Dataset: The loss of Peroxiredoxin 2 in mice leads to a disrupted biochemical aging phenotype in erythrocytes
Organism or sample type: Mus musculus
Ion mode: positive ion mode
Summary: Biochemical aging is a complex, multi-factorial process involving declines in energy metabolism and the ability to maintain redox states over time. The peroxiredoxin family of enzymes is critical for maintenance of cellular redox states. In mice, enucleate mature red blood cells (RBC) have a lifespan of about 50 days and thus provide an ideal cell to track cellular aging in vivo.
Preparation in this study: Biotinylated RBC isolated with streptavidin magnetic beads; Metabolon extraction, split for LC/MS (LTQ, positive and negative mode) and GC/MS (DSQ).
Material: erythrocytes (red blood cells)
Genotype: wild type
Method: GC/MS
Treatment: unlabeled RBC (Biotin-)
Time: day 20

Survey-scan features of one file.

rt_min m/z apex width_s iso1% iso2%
10.56 102.2 7.7e4 1 - -
10.56 292.2 7.6e4 1 - -
10.56 134.0 6.8e4 1 - -
10.56 101.1 6.8e4 2 - -
10.56 128.3 6.7e4 1 - -
10.56 57.0 6.7e4 1 - -
10.56 55.1 6.3e4 1 - -
10.56 76.0 6.2e4 2 - -
10.56 202.4 2.5e5 2 - -
10.56 131.1 1.5e5 1 - -
10.56 304.3 7.4e4 1 - -
10.56 220.2 6.9e4 1 - -
10.57 299.1 1.1e5 1 - -
10.60 131.8 6.8e4 1 - -
10.60 55.1 2.4e5 1 - -
10.60 71.1 2.1e5 1 - -
10.60 77.0 2.1e5 2 - -
10.60 69.1 1.8e5 1 - -
10.60 78.1 1.7e5 1 - -
10.60 119.1 1.7e5 1 - -
10.60 79.1 1.3e5 1 - -
10.60 134.2 1.3e5 1 - -
10.60 56.1 1.1e5 1 - -
10.60 102.9 9.8e4 1 - -
10.60 115.1 9.1e4 1 - -
10.60 117.1 8.8e4 2 - -
10.60 96.2 6.9e4 2 - -
10.60 245.3 6.4e4 2 - -
10.60 118.2 6.2e4 2 - -
10.61 90.2 2.3e5 2 - -
10.61 89.7 1.8e5 1 - -
10.61 104.1 1.5e5 2 - -
10.61 65.1 1.4e5 2 - -
10.61 70.2 1.1e5 1 - -
10.62 299.2 7.5e4 1 - -
10.63 190.8 1.1e5 1 - -
10.63 149.2 6.6e4 1 - -
10.64 130.3 6.5e4 2 - -
10.64 217.2 2.4e5 1 - -
10.64 129.0 2.3e5 2 - -
